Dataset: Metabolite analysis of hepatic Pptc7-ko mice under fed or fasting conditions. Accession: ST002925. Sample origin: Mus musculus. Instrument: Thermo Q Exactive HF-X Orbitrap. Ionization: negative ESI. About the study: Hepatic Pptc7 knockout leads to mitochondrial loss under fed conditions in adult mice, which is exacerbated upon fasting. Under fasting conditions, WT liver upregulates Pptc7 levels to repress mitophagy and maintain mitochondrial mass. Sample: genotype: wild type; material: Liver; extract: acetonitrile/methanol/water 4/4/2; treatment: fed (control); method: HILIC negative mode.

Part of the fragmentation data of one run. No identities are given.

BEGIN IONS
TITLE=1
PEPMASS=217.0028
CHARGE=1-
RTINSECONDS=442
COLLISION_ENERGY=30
59.0128 100
174.9920 45
217.0029 37
173.0126 4
END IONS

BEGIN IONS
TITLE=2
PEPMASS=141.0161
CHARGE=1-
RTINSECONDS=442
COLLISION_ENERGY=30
59.0128 100
141.0200 10
95.7913 4
91.6143 4
85.5653 4
69.6780 4
51.6092 4
END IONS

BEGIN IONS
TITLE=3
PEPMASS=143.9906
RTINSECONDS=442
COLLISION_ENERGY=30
74.0238 100
61.9873 27
100.0759 10
125.9906 5
END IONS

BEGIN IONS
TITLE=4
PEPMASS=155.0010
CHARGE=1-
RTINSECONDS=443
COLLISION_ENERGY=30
59.0128 100
END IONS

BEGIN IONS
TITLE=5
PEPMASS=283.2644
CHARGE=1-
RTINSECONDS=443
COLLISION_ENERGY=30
283.2645 100
201.0252 4
59.0129 1
END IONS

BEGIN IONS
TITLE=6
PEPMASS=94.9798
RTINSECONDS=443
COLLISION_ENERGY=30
94.9799 100
76.9691 49
79.9564 21
END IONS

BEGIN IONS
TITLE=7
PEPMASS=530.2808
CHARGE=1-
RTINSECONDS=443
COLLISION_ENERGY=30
530.2798 100
226.9417 4
180.0257 4
226.9528 4
300.0607 3
87.9405 3
338.2019 3
50.9020 3
143.9215 3
92.0173 3
END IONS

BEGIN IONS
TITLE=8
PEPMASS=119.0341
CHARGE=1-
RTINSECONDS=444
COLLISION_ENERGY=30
79.9564 100
107.2754 34
64.8291 33
73.1974 32
58.5925 31
115.6925 31
68.4452 29
116.2113 29
52.1663 28
END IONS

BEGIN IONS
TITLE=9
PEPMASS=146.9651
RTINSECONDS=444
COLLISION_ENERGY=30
61.9874 100
57.9747 4
85.8764 3
146.9650 3
66.9443 2
118.0667 2
END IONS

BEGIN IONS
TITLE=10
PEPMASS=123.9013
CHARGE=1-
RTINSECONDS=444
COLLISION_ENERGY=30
123.9013 100
94.9800 4
79.9565 3
106.9799 1
END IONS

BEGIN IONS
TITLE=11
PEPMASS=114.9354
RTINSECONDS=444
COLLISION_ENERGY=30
114.9355 100
71.0492 1
END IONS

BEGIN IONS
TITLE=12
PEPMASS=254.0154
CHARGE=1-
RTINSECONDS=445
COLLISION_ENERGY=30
61.9873 100
END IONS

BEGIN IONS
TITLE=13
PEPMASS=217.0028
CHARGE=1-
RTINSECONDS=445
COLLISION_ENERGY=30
59.0128 100
174.9919 45
217.0028 41
173.0126 4
END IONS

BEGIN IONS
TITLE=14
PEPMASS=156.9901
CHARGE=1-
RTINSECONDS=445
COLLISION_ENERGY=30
59.0128 100
112.9216 4
END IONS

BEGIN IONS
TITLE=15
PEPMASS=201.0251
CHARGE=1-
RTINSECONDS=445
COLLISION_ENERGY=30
59.0129 100
201.0253 29
157.0351 12
159.0144 2
END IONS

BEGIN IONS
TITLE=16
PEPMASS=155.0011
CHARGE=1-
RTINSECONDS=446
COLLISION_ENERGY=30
59.0128 100
END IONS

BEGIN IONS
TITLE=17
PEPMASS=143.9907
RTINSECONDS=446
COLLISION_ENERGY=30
74.0238 100
61.9873 18
100.0759 8
121.1018 3
63.9103 2
END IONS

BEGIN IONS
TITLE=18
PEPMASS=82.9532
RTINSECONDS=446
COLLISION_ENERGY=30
82.9532 100
66.9582 3
55.0178 1
END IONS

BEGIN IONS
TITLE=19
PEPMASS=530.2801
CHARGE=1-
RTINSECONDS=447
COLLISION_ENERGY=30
530.2798 100
226.9442 15
441.9599 7
350.7795 5
227.2560 5
142.0531 5
106.0971 5
61.0463 5
76.0811 4
END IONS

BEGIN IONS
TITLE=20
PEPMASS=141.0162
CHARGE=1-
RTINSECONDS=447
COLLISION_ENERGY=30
59.0128 100
98.6042 5
77.5073 5
103.3823 5
107.2691 5
95.8520 4
66.8209 4
END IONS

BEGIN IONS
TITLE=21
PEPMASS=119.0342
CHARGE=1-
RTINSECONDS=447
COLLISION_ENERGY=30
79.9564 100
94.0290 45
61.9873 45
76.9037 34
93.0338 31
115.9111 30
83.0856 28
87.1009 26
END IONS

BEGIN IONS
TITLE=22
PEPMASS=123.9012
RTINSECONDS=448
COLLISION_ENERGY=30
123.9013 100
94.9799 1
79.9564 1
END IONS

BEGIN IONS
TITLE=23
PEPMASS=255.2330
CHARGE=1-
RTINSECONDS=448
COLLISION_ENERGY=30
255.2332 100
61.9873 6
172.9573 1
154.9467 1
END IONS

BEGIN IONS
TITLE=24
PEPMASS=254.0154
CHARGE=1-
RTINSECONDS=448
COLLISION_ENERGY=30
61.9873 100
61.9558 2
END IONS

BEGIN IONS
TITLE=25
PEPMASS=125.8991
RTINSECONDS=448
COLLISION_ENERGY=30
125.8991 100
125.9941 3
125.9895 1
END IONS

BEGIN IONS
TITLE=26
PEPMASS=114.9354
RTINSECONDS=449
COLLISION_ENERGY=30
114.9354 100
115.0292 1
114.9124 1
115.0391 1
END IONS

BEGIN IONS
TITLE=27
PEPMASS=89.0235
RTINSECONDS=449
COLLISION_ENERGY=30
89.0235 100
87.0079 2
71.0128 2
62.0025 1
56.0468 1
77.0207 1
END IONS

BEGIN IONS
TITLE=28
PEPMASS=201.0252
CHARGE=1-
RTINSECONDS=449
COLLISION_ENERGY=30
59.0128 100
201.0254 30
157.0352 12
END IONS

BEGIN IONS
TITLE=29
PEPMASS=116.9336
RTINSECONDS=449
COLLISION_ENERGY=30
116.9336 100
99.9249 2
71.0492 1
90.0170 1
END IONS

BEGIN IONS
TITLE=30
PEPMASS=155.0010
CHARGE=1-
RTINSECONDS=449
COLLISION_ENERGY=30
59.0128 100
58.9831 2
END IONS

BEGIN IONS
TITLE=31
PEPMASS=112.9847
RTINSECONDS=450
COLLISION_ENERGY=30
68.9948 100
112.9846 6
112.9877 3
END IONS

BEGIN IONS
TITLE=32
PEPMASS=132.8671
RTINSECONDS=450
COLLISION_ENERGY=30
132.8671 100
132.9286 2
133.0401 1
END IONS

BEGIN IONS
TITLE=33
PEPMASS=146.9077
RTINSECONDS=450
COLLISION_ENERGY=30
61.9873 100
146.9077 14
57.9746 7
END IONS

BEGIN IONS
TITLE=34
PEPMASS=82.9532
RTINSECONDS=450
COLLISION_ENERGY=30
82.9532 100
66.9582 4
END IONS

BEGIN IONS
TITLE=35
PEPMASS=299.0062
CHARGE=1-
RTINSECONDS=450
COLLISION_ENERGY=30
217.0029 100
59.0128 22
174.9919 15
END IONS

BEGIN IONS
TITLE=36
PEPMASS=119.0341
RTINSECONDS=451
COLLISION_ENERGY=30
59.0127 100
91.0305 61
74.9894 61
80.8788 58
99.8942 58
86.0586 56
END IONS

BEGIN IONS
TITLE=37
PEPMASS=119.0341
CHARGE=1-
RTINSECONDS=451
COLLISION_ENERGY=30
61.9874 100
79.9562 63
93.0339 37
53.9119 34
90.0403 27
END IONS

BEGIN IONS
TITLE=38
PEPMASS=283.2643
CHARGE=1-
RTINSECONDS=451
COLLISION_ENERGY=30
283.2646 100
201.0252 6
59.0128 2
END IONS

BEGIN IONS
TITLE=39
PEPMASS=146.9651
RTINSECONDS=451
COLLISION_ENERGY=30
61.9873 100
57.9746 12
82.9241 2
121.1050 2
61.9556 2
END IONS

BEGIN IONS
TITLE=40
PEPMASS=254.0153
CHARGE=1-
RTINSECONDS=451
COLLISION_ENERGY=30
61.9874 100
END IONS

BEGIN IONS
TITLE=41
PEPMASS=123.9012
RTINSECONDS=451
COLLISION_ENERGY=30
123.9012 100
79.9564 1
END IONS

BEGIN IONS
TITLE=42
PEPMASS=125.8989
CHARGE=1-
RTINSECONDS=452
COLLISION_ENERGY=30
125.8990 100
125.9928 1
END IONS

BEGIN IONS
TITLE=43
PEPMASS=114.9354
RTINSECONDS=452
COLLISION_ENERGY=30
114.9354 100
115.0292 1
END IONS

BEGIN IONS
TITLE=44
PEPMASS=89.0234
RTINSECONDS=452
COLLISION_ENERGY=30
89.0235 100
71.0128 3
87.0078 2
62.0026 1
66.8910 1
END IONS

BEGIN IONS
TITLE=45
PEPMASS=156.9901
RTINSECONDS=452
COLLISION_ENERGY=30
59.0128 100
112.9216 5
57.9746 2
END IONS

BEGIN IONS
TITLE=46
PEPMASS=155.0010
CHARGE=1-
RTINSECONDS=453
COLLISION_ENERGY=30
59.0129 100
58.9835 2
END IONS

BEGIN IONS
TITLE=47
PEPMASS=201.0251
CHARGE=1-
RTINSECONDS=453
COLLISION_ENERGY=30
59.0128 100
201.0252 30
157.0350 12
END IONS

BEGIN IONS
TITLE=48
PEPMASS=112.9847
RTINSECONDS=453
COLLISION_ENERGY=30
68.9947 100
112.9847 5
END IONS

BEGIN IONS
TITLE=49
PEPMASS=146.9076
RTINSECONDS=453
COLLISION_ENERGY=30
61.9873 100
146.9077 21
57.9746 10
END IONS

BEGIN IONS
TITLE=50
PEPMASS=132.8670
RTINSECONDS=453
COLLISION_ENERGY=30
132.8671 100
132.9286 2
132.8963 1
132.9687 1
133.0401 1
END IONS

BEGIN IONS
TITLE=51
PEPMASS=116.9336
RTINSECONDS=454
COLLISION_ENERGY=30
116.9335 100
99.9249 1
71.0492 1
90.0168 1
73.0285 1
END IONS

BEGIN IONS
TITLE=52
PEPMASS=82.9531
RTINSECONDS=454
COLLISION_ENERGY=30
82.9532 100
66.9583 3
55.0179 1
END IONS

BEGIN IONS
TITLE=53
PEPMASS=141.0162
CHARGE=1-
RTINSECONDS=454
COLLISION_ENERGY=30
59.0128 100
141.0201 7
108.9369 4
54.0588 3
END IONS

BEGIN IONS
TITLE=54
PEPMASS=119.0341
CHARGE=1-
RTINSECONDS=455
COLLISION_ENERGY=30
79.9563 100
61.9873 56
94.0288 56
100.1270 37
91.9372 37
END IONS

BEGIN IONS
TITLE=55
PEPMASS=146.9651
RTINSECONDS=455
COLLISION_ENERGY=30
61.9873 100
57.9747 9
61.9557 3
121.1082 2
END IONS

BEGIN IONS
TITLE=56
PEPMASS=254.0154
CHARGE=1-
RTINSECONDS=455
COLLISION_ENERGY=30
61.9873 100
END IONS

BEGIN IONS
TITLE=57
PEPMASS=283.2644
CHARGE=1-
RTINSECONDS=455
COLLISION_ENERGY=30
283.2645 100
201.0252 6
59.0128 2
END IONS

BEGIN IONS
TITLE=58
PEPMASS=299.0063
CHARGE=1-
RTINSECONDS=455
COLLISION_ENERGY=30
217.0029 100
59.0128 22
174.9920 13
END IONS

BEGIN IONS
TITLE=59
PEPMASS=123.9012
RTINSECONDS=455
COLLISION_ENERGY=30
123.9013 100
79.9564 1
END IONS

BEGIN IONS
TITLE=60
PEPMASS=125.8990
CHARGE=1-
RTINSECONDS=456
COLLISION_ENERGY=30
125.8992 100
125.8078 1
125.9254 1
125.9935 1
END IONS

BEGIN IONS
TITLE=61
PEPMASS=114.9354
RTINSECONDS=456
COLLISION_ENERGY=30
114.9354 100
71.0492 1
END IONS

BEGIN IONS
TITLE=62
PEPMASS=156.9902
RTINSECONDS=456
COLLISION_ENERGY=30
59.0128 100
112.9216 5
57.9747 3
END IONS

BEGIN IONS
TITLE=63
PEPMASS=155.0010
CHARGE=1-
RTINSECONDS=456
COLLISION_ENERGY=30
59.0128 100
58.9835 2
END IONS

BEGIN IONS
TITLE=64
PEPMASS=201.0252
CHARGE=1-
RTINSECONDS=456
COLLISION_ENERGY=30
59.0128 100
201.0252 29
157.0351 12
END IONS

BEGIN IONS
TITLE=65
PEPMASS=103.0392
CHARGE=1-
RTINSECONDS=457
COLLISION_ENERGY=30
59.0128 100
73.0285 33
103.0392 31
END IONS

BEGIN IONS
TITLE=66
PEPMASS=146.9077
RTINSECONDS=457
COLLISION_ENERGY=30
61.9874 100
146.9077 21
57.9746 10
END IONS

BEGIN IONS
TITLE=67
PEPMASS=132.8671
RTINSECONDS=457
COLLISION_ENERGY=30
132.8671 100
132.9288 1
132.9637 1
132.8389 1
133.0399 1
END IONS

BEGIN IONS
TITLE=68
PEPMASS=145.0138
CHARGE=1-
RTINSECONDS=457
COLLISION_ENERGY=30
145.0142 100
101.0711 95
71.0129 65
END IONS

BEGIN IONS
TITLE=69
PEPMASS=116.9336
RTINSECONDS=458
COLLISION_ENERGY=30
116.9336 100
99.9249 1
90.0169 1
71.0492 1
END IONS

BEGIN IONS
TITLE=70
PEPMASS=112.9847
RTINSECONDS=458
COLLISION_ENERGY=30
68.9948 100
112.9848 7
END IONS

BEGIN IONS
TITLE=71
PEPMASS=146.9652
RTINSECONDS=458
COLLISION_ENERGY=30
61.9874 100
57.9747 11
138.9638 2
END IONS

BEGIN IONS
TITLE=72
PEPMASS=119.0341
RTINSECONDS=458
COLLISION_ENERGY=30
59.0128 100
68.0494 83
83.9996 82
END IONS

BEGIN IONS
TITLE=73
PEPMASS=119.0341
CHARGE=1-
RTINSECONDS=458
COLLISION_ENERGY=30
61.9873 100
79.9566 96
94.0291 51
61.3142 41
88.8432 39
100.3311 38
END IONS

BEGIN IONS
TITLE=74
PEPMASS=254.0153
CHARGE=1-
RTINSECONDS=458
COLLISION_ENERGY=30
61.9874 100
END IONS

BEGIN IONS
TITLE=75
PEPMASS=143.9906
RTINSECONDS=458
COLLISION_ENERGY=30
61.9873 100
125.9905 22
71.0129 9
72.0163 7
141.9858 7
113.9904 6
58.0715 5
130.8712 5
END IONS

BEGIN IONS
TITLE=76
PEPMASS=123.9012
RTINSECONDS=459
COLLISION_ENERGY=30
123.9014 100
124.0066 2
123.9930 1
END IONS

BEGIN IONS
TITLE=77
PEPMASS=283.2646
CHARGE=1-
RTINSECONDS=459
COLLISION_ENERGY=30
283.2646 100
201.0252 6
59.0128 2
END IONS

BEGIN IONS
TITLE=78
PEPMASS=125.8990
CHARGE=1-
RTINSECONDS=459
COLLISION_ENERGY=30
125.8990 100
125.8078 1
125.9881 1
END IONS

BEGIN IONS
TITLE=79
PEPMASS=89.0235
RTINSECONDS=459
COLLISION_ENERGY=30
89.0235 100
71.0128 3
87.0078 2
62.0026 1
65.9553 1
END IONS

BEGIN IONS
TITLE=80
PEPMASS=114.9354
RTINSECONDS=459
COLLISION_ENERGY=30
114.9354 100
115.0294 1
114.9583 1
END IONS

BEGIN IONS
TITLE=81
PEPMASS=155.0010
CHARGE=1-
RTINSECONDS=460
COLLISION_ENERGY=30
59.0128 100
58.9835 2
57.9746 2
END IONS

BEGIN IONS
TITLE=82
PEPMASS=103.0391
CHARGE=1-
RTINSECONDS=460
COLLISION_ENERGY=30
59.0128 100
73.0285 32
103.0392 31
END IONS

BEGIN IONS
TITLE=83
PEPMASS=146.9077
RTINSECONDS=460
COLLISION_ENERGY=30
61.9874 100
146.9077 22
57.9747 13
END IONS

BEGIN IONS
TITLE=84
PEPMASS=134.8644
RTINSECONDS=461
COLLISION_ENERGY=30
134.8649 100
134.9642 1
135.0444 1
135.0305 1
END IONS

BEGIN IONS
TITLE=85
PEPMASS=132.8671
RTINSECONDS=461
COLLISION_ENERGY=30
132.8671 100
132.9286 1
132.9687 1
END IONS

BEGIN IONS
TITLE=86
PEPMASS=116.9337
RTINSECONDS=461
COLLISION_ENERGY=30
116.9336 100
99.9249 1
59.0128 1
90.0170 1
END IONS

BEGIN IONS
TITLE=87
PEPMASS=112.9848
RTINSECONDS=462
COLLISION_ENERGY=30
68.9948 100
112.9839 6
END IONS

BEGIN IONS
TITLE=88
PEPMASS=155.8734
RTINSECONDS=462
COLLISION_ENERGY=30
155.8735 100
57.9747 41
59.0128 29
60.0162 10
112.9216 1
END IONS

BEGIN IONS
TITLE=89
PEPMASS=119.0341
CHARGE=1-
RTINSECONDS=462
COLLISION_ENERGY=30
79.9564 100
61.9874 98
85.8790 43
94.0290 42
90.1095 34
104.9007 33
97.8857 31
END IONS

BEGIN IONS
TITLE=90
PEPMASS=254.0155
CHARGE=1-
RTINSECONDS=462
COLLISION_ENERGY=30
61.9874 100
END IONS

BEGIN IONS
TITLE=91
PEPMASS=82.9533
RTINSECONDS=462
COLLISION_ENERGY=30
82.9532 100
66.9582 3
END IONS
